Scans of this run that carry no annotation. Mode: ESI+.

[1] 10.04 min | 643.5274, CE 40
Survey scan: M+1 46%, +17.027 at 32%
216.0198 Th / 1
216.0394 Th / 2
216.0598 Th / 1
216.0822 Th / 1
300.9372 Th / 1
300.9836 Th / 1
341.1866 Th / 3
643.5278 Th / 100

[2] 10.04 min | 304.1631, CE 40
62.4753 Th / 44
300.9551 Th / 100

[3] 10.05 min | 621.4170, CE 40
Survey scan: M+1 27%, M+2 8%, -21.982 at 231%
69.0431 Th / 2
69.0478 Th / 2
300.9651 Th / 3
621.4143 Th / 100

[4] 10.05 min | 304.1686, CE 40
216.0278 Th / 100
216.0643 Th / 31
300.9609 Th / 31

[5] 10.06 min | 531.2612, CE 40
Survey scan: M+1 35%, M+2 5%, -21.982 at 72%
59.0265 Th / 3
59.0303 Th / 2
213.7737 Th / 1
300.9673 Th / 1
515.2302 Th / 2
516.2381 Th / 1
531.2607 Th / 100

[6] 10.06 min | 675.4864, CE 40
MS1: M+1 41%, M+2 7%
56.9647 Th / 19
56.9682 Th / 3
71.9515 Th / 3
97.9667 Th / 2
110.9756 Th / 5
128.9861 Th / 3
239.0945 Th / 2
300.9665 Th / 4
319.1944 Th / 100
320.1987 Th / 6
321.2101 Th / 42
322.2124 Th / 2
337.2049 Th / 74
338.2075 Th / 4
339.2207 Th / 62
340.2243 Th / 3
351.2211 Th / 8
353.2367 Th / 6
357.2315 Th / 2
360.2207 Th / 2
395.2468 Th / 25
675.4882 Th / 28

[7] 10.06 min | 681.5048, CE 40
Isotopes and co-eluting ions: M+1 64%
126.9635 Th / 2
127.1352 Th / 2
300.9482 Th / 3
300.9816 Th / 3
325.1663 Th / 3
325.1779 Th / 2
325.2114 Th / 100
325.2554 Th / 4
326.2157 Th / 7
379.2861 Th / 2
473.0343 Th / 3

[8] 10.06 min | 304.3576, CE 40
304.1776 Th / 1
304.2603 Th / 100
304.3249 Th / 1
304.3428 Th / 1

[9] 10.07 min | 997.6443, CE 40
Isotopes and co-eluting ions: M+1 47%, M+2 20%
75.9597 Th / 6
101.0680 Th / 6
234.7312 Th / 5
300.9778 Th / 9
313.7950 Th / 7
325.2114 Th / 100
627.4337 Th / 42
695.4216 Th / 26
929.6616 Th / 32

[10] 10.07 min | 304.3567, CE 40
84.8792 Th / 26
174.8043 Th / 24
220.8564 Th / 27
300.9578 Th / 100

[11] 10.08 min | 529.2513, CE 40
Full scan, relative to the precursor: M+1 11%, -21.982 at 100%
64.9781 Th / 1
90.9771 Th / 13
124.9377 Th / 12
158.9637 Th / 3
198.9744 Th / 100
216.9851 Th / 3
226.9511 Th / 2
300.9420 Th / 1
300.9772 Th / 3
325.2114 Th / 62
325.2567 Th / 2
326.2144 Th / 5
393.1981 Th / 12
394.2017 Th / 1
437.2040 Th / 100
438.2065 Th / 4
449.9310 Th / 1
461.1856 Th / 18
511.2410 Th / 3
529.2500 Th / 87

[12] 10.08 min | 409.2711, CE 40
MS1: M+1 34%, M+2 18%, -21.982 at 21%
69.0704 Th / 1
95.0856 Th / 1
109.1013 Th / 1
300.9755 Th / 1
325.2127 Th / 1
341.1859 Th / 1
409.2701 Th / 100

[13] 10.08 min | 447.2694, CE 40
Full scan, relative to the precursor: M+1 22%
56.9658 Th / 1
62.9826 Th / 2
73.0477 Th / 3
81.0700 Th / 1
82.9455 Th / 2
90.9771 Th / 40
91.0577 Th / 3
149.0235 Th / 2
188.0445 Th / 6
243.1013 Th / 1
270.0883 Th / 1
300.9728 Th / 4
313.2052 Th / 3
321.7887 Th / 1
344.8295 Th / 1
361.0268 Th / 3
379.2372 Th / 2
379.2819 Th / 100
380.2856 Th / 9
415.2338 Th / 2

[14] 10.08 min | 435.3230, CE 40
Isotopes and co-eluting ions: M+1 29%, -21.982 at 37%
62.9825 Th / 1
64.9781 Th / 8
69.0706 Th / 1
132.9871 Th / 1
147.1188 Th / 1
185.2390 Th / 1
252.1029 Th / 1
299.1941 Th / 1
300.9662 Th / 4
305.2654 Th / 2
319.1944 Th / 1
325.2114 Th / 1
369.1982 Th / 1
417.3338 Th / 1
421.2985 Th / 4
435.3250 Th / 100

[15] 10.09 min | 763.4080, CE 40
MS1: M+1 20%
69.0515 Th / 6
76.9324 Th / 6
86.0969 Th / 20
124.9376 Th / 11
125.0006 Th / 7
184.0740 Th / 52
185.0777 Th / 11
198.9753 Th / 10
214.9601 Th / 51
214.9866 Th / 37
296.0995 Th / 8
300.9669 Th / 26
325.2113 Th / 100
461.2001 Th / 23
627.4322 Th / 15
695.4194 Th / 11
721.0316 Th / 7

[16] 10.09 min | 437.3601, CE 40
64.9781 Th / 2
67.0546 Th / 1
80.9485 Th / 8
124.9372 Th / 3
135.0030 Th / 18
217.0485 Th / 1
300.9456 Th / 5
300.9886 Th / 3
303.1190 Th / 2
319.1945 Th / 2
325.2115 Th / 2
337.2050 Th / 3
422.2993 Th / 4
437.3624 Th / 100

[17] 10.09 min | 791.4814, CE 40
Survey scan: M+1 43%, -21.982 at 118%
67.0546 Th / 1
81.0702 Th / 1
86.0969 Th / 2
87.9383 Th / 2
87.9437 Th / 1
124.9379 Th / 7
124.9994 Th / 1
142.9474 Th / 2
176.9928 Th / 6
184.0735 Th / 4
198.9523 Th / 1
198.9745 Th / 100
216.9860 Th / 6
300.9326 Th / 1
300.9851 Th / 3
301.2114 Th / 2
325.2107 Th / 2
337.2756 Th / 1
437.2032 Th / 2
461.2043 Th / 4
791.4797 Th / 53

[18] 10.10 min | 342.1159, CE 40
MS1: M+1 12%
57.0706 Th / 1
90.9768 Th / 1
95.0860 Th / 1
283.2637 Th / 1
300.9689 Th / 2
342.1162 Th / 100

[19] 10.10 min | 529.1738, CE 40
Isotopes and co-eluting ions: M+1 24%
62.9822 Th / 1
67.0548 Th / 2
74.9014 Th / 1
90.9772 Th / 20
95.0859 Th / 1
121.8970 Th / 1
124.9377 Th / 10
158.9642 Th / 4
198.9744 Th / 74
203.2106 Th / 1
226.9513 Th / 4
300.9597 Th / 4
325.2114 Th / 100
326.2146 Th / 6
393.1458 Th / 2
393.1985 Th / 20
394.2025 Th / 2
437.2041 Th / 77
438.2035 Th / 3
461.1864 Th / 28
462.1924 Th / 2
511.2326 Th / 2

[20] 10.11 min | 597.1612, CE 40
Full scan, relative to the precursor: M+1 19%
64.9780 Th / 1
67.0548 Th / 3
79.0549 Th / 1
81.0704 Th / 3
90.9772 Th / 32
93.0706 Th / 2
95.0859 Th / 2
158.9642 Th / 9
198.9753 Th / 4
213.2661 Th / 1
226.9520 Th / 13
300.9643 Th / 4
325.1668 Th / 2
325.2115 Th / 100
326.2167 Th / 5
341.2057 Th / 2
393.1989 Th / 23
437.2041 Th / 3
456.3206 Th / 1
461.1862 Th / 34
462.1901 Th / 2
529.2537 Th / 6

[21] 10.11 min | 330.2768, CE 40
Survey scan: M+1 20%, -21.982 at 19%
300.9447 Th / 2
330.2769 Th / 100

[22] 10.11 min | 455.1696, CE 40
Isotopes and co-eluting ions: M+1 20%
81.0700 Th / 1
90.9772 Th / 100
95.0859 Th / 2
124.9378 Th / 10
142.9482 Th / 4
160.1264 Th / 1
254.9149 Th / 1
300.9672 Th / 8
311.1878 Th / 2
314.2616 Th / 1
319.1934 Th / 2
325.1661 Th / 2
325.2115 Th / 63
325.2557 Th / 2
326.2137 Th / 4
337.2043 Th / 2
387.1818 Th / 67
387.2398 Th / 2
387.2670 Th / 1
388.1840 Th / 4
437.2040 Th / 19

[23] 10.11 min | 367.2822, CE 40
56.9657 Th / 7
69.0703 Th / 3
81.0704 Th / 3
84.9602 Th / 36
95.0859 Th / 2
102.9704 Th / 3
215.0265 Th / 4
215.0668 Th / 5
299.1962 Th / 3
300.9619 Th / 3
303.2173 Th / 13
319.2131 Th / 4
321.2282 Th / 47
322.2294 Th / 6
335.1673 Th / 4
335.2439 Th / 3
337.2241 Th / 10
338.2373 Th / 5
339.2397 Th / 71
340.2408 Th / 6
353.2536 Th / 2
367.2821 Th / 100

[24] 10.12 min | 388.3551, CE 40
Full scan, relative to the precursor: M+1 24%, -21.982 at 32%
73.0475 Th / 2
91.0581 Th / 1
105.0702 Th / 3
162.1729 Th / 1
269.9760 Th / 1
286.0094 Th / 2
300.9712 Th / 6
356.0704 Th / 3
357.0683 Th / 2
388.3544 Th / 100

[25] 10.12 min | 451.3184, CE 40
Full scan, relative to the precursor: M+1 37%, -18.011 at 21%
64.9781 Th / 1
73.9044 Th / 1
80.9485 Th / 8
90.9772 Th / 1
148.9839 Th / 1
300.9412 Th / 2
300.9834 Th / 2
319.1932 Th / 1
325.2114 Th / 13
326.2154 Th / 2
337.2025 Th / 1
451.3190 Th / 100

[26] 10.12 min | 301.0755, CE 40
216.0582 Th / 2
216.0992 Th / 5
245.0778 Th / 6
283.2826 Th / 7
284.2845 Th / 3
301.0784 Th / 100

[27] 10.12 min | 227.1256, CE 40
90.9770 Th / 100
158.9642 Th / 19
227.1231 Th / 6

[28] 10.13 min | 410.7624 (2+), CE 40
67.0549 Th / 8
69.0706 Th / 8
71.0738 Th / 6
81.0706 Th / 10
86.0970 Th / 46
95.0859 Th / 8
125.0001 Th / 17
163.0155 Th / 17
184.0743 Th / 6
198.9681 Th / 5
300.9751 Th / 9
317.1786 Th / 8
319.1946 Th / 100
320.1983 Th / 17
321.2092 Th / 6
337.2053 Th / 76
338.2070 Th / 13
339.2203 Th / 10
351.2209 Th / 9
502.3294 Th / 74
503.3330 Th / 18
504.3463 Th / 10

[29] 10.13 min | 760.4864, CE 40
60.0815 Th / 4
71.0735 Th / 2
86.0970 Th / 20
98.9848 Th / 2
104.1069 Th / 1
124.9377 Th / 30
125.0000 Th / 17
142.9482 Th / 10
176.9925 Th / 3
184.0735 Th / 100
185.0775 Th / 3
198.9744 Th / 3
300.9512 Th / 3
346.2697 Th / 2
437.2041 Th / 6
448.2197 Th / 3
455.2148 Th / 4
457.2299 Th / 2
710.0667 Th / 1
760.4789 Th / 23

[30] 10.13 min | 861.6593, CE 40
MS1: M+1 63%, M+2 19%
146.9810 Th / 2
216.8060 Th / 4
216.8320 Th / 8
295.7763 Th / 1
300.9764 Th / 3
313.6885 Th / 1
384.9969 Th / 2
465.2810 Th / 3
861.6580 Th / 100

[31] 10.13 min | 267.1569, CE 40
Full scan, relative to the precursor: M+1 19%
55.0548 Th / 3
56.9654 Th / 2
59.8962 Th / 1
62.9824 Th / 1
67.0547 Th / 1
69.0703 Th / 2
71.0864 Th / 1
81.0699 Th / 3
82.0735 Th / 1
83.0855 Th / 2
91.0550 Th / 1
95.0857 Th / 3
96.0885 Th / 2
97.1013 Th / 2
98.1041 Th / 1
104.1069 Th / 2
131.0017 Th / 2
131.0370 Th / 1
136.0611 Th / 3
249.2468 Th / 2
265.0330 Th / 1
267.1552 Th / 100

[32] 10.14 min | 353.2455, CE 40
56.9655 Th / 20
80.9484 Th / 14
84.9601 Th / 11
90.9770 Th / 15
300.9752 Th / 16
321.2069 Th / 63
326.2363 Th / 11
339.2185 Th / 100
340.2249 Th / 8

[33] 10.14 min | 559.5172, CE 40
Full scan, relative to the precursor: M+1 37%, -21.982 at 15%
300.9725 Th / 1
559.5169 Th / 100

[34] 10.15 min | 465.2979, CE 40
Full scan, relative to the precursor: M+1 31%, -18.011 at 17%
215.1126 Th / 3
215.1396 Th / 1
300.9518 Th / 1
319.1932 Th / 1
329.2035 Th / 1
421.3045 Th / 1
429.2758 Th / 2
433.3491 Th / 1
447.2869 Th / 9
448.2860 Th / 1
465.2921 Th / 100

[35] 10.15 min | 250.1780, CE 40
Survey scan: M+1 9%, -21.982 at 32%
90.9771 Th / 2
95.1285 Th / 1
110.9370 Th / 1
178.1650 Th / 1
178.2109 Th / 1
219.0497 Th / 1
250.1778 Th / 100

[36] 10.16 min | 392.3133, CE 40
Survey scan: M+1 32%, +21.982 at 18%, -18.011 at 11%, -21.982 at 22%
56.9654 Th / 2
81.0700 Th / 1
84.9603 Th / 10
90.9771 Th / 5
96.9837 Th / 2
109.9916 Th / 2
114.9942 Th / 1
128.0015 Th / 1
149.0233 Th / 1
170.0492 Th / 1
266.1431 Th / 2
300.9726 Th / 2
319.1930 Th / 1
325.2111 Th / 100
344.2232 Th / 3
346.2414 Th / 19
347.2450 Th / 3
360.2180 Th / 1
362.2372 Th / 3
364.2521 Th / 30
365.2551 Th / 5
392.3136 Th / 76

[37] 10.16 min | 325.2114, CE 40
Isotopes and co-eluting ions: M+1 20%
214.7643 Th / 1
300.9457 Th / 1
300.9812 Th / 1
325.2113 Th / 100

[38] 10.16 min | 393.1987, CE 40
81.0718 Th / 1
84.9619 Th / 2
90.9788 Th / 5
215.7763 Th / 5
300.9626 Th / 1
325.2114 Th / 100
326.2149 Th / 10
347.2460 Th / 4
365.2567 Th / 5

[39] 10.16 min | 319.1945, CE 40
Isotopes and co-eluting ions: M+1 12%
56.9656 Th / 22
71.9526 Th / 6
72.9601 Th / 2
90.9770 Th / 2
97.9675 Th / 4
110.9758 Th / 8
115.9781 Th / 1
128.9863 Th / 5
137.0271 Th / 1
151.0424 Th / 1
153.0232 Th / 1
159.0648 Th / 3
168.0654 Th / 1
171.0326 Th / 2
185.0474 Th / 1
200.0922 Th / 6
239.0954 Th / 2
260.1125 Th / 9
263.0473 Th / 2
288.2457 Th / 4
300.9711 Th / 5
319.1936 Th / 100

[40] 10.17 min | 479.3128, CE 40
62.9824 Th / 26
64.9783 Th / 13
71.0864 Th / 12
86.0968 Th / 13
90.9771 Th / 28
124.9375 Th / 36
300.9625 Th / 100
435.2629 Th / 38
435.3268 Th / 17
439.3065 Th / 13
447.3191 Th / 34
448.5144 Th / 14
461.2036 Th / 52
461.2960 Th / 28

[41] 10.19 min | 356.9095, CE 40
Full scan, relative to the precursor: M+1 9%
67.0549 Th / 2
69.0706 Th / 2
73.0475 Th / 9
81.0706 Th / 4
83.0865 Th / 3
90.9771 Th / 100
91.0579 Th / 8
95.0860 Th / 3
107.0527 Th / 2
121.1018 Th / 2
214.7593 Th / 18
220.9347 Th / 53
265.2527 Th / 5
287.0069 Th / 4
288.8847 Th / 2
288.9222 Th / 65
289.9251 Th / 2
300.9424 Th / 2
300.9776 Th / 4
311.1891 Th / 2
325.2113 Th / 3
342.9961 Th / 2

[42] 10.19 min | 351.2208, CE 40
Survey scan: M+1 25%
56.9656 Th / 19
71.9526 Th / 3
84.9603 Th / 2
90.9772 Th / 10
97.9679 Th / 3
105.0009 Th / 1
110.9758 Th / 5
128.9861 Th / 3
171.0338 Th / 2
218.8693 Th / 1
220.9354 Th / 2
239.0964 Th / 2
282.9044 Th / 4
300.9832 Th / 2
319.1946 Th / 100
320.1965 Th / 12
322.9149 Th / 1
337.1573 Th / 1
337.2050 Th / 77
338.2074 Th / 6
338.2403 Th / 4
351.2162 Th / 8

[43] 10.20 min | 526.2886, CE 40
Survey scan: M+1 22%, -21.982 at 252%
62.9826 Th / 9
64.9782 Th / 1
89.0602 Th / 2
124.9377 Th / 32
142.9479 Th / 4
167.9798 Th / 42
185.9902 Th / 6
198.9743 Th / 1
300.9565 Th / 4
327.2018 Th / 2
341.3069 Th / 1
437.2027 Th / 3
465.2352 Th / 100
466.2396 Th / 5
483.2451 Th / 1
508.4713 Th / 1
526.2879 Th / 98

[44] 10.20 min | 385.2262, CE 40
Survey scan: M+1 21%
56.9656 Th / 27
71.9525 Th / 5
72.9604 Th / 2
84.9603 Th / 15
146.9969 Th / 4
216.9076 Th / 4
216.9345 Th / 5
283.2641 Th / 2
295.1943 Th / 22
296.1987 Th / 2
300.9650 Th / 2
313.1449 Th / 2
313.2050 Th / 100
314.2094 Th / 9
327.2216 Th / 8
331.2157 Th / 34
332.2188 Th / 3
336.2213 Th / 3
339.2207 Th / 8
345.2319 Th / 3
357.2330 Th / 3
385.2265 Th / 55

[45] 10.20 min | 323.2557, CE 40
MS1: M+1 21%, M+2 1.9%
154.8664 Th / 1
214.9135 Th / 15
300.9565 Th / 4
323.2556 Th / 100

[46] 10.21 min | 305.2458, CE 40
55.0551 Th / 23
90.9768 Th / 25
181.0480 Th / 23
204.0669 Th / 25
300.9558 Th / 100

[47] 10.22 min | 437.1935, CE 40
86.0966 Th / 1
90.9768 Th / 2
124.9372 Th / 1
151.1107 Th / 1
163.1117 Th / 1
217.2764 Th / 1
300.9830 Th / 1
301.2104 Th / 7
303.1186 Th / 2
321.1718 Th / 1
437.1923 Th / 100

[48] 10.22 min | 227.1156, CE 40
90.9770 Th / 100
158.9641 Th / 19

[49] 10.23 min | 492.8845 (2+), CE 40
90.9771 Th / 69
95.7488 Th / 1
103.9229 Th / 1
109.1015 Th / 1
158.2497 Th / 1
158.9646 Th / 2
181.0838 Th / 1
191.9370 Th / 1
195.7694 Th / 1
215.4890 Th / 12
220.9346 Th / 49
226.9521 Th / 4
288.9219 Th / 100
288.9610 Th / 1
289.9246 Th / 2
300.9521 Th / 3
300.9872 Th / 1
356.9087 Th / 8
384.5255 Th / 1
413.3229 Th / 5
424.8949 Th / 3

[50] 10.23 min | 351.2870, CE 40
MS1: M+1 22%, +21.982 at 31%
56.9655 Th / 18
71.9525 Th / 4
90.9771 Th / 17
97.9678 Th / 4
110.9756 Th / 5
124.9917 Th / 2
128.9858 Th / 3
137.0282 Th / 2
218.8696 Th / 4
220.9351 Th / 4
232.9268 Th / 2
239.0955 Th / 2
282.9045 Th / 9
300.9156 Th / 2
300.9626 Th / 9
319.1945 Th / 100
320.1963 Th / 12
322.9142 Th / 3
337.2049 Th / 83
338.2052 Th / 4
338.2389 Th / 5
351.2896 Th / 25

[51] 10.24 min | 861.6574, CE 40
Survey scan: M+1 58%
60.0795 Th / 1
117.0341 Th / 2
145.0285 Th / 4
177.0546 Th / 6
251.0917 Th / 3
300.9651 Th / 7
452.3655 Th / 1
465.2825 Th / 4
667.4485 Th / 1
711.2575 Th / 2
777.1287 Th / 1
861.6606 Th / 100

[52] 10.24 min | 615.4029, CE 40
68.3854 Th / 47
68.3901 Th / 39
213.8003 Th / 100
300.9661 Th / 28

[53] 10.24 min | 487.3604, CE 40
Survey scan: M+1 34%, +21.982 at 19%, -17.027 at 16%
90.9771 Th / 10
94.1136 Th / 1
146.9820 Th / 1
172.9522 Th / 1
197.1439 Th / 1
213.9432 Th / 12
220.9359 Th / 2
224.2826 Th / 1
230.8409 Th / 1
272.2552 Th / 1
282.9062 Th / 2
288.9226 Th / 5
300.9481 Th / 2
317.1785 Th / 3
349.1586 Th / 2
350.8914 Th / 6
418.8817 Th / 1
473.2038 Th / 1
487.3605 Th / 100

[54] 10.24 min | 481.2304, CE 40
104.1069 Th / 2
124.9376 Th / 57
142.9482 Th / 18
198.9749 Th / 2
300.9378 Th / 5
300.9809 Th / 8
341.3060 Th / 4
422.7995 Th / 2
449.3366 Th / 6
463.2196 Th / 100
463.2846 Th / 2
464.2223 Th / 7
481.2316 Th / 100

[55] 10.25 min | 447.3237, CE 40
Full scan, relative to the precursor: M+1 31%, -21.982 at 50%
62.9826 Th / 11
64.9781 Th / 12
73.0475 Th / 42
81.0705 Th / 15
90.9774 Th / 56
91.0577 Th / 26
106.9512 Th / 31
107.9667 Th / 11
149.0238 Th / 13
158.9646 Th / 14
188.0445 Th / 100
226.9522 Th / 18
227.0639 Th / 15
241.0800 Th / 11
242.9257 Th / 64
243.0978 Th / 11
287.1469 Th / 12
300.9684 Th / 43
311.1257 Th / 24
313.2063 Th / 19
361.0259 Th / 55
379.2826 Th / 27

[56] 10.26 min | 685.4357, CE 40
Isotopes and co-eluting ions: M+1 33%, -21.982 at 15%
52.0619 Th / 2
71.9843 Th / 1
74.0479 Th / 1
78.8949 Th / 1
80.0330 Th / 1
300.9679 Th / 6
597.3731 Th / 2
647.3687 Th / 2
667.4512 Th / 2
685.4367 Th / 100

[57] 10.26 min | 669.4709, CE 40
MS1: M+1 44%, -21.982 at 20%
67.0549 Th / 2
81.0702 Th / 2
81.8870 Th / 1
95.0860 Th / 2
215.2342 Th / 2
300.9532 Th / 6
301.0148 Th / 2
317.2091 Th / 5
669.4671 Th / 100

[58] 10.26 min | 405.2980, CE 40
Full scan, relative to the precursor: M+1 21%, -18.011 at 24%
64.0292 Th / 1
64.9782 Th / 15
75.0999 Th / 1
82.0072 Th / 1
90.9771 Th / 2
95.0860 Th / 1
112.1144 Th / 1
137.8751 Th / 1
200.9523 Th / 12
213.8383 Th / 7
213.8643 Th / 8
259.8763 Th / 1
300.9550 Th / 4
360.3247 Th / 2
381.6584 Th / 1
405.2968 Th / 100

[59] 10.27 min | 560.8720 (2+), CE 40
90.9772 Th / 56
220.9348 Th / 53
288.9221 Th / 100
300.9568 Th / 90

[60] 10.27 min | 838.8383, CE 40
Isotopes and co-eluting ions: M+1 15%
81.0705 Th / 52
86.0969 Th / 60
95.0860 Th / 44
112.1407 Th / 34
146.9815 Th / 49
184.0745 Th / 65
226.9524 Th / 74
300.9247 Th / 59
300.9369 Th / 71
300.9839 Th / 100
639.5506 Th / 39
689.8080 Th / 41
697.7911 Th / 42

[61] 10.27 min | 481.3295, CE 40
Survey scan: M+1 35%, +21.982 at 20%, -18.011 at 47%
86.0969 Th / 1
90.9773 Th / 1
104.1075 Th / 4
124.9378 Th / 12
125.0003 Th / 1
142.9484 Th / 4
184.0748 Th / 1
300.9604 Th / 3
341.3036 Th / 1
449.3427 Th / 2
463.1446 Th / 1
463.2200 Th / 20
463.2786 Th / 1
464.2240 Th / 2
481.3299 Th / 100

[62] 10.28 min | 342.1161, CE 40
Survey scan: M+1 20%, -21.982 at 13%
57.0705 Th / 1
71.0862 Th / 1
90.9773 Th / 2
178.0633 Th / 1
215.8671 Th / 2
215.8939 Th / 2
300.9518 Th / 1
328.2245 Th / 1
342.1163 Th / 100

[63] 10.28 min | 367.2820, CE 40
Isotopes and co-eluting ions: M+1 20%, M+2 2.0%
216.3282 Th / 2
216.3549 Th / 2
300.9715 Th / 1
339.2405 Th / 1
367.2819 Th / 100

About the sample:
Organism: Triticum aestivum
Instrument: Thermo Q Exactive HF-X Orbitrap
Extract: 80% methanol
Material: grain
Strain: Zhoumai 22
Method: positive polarity, C18
Sample: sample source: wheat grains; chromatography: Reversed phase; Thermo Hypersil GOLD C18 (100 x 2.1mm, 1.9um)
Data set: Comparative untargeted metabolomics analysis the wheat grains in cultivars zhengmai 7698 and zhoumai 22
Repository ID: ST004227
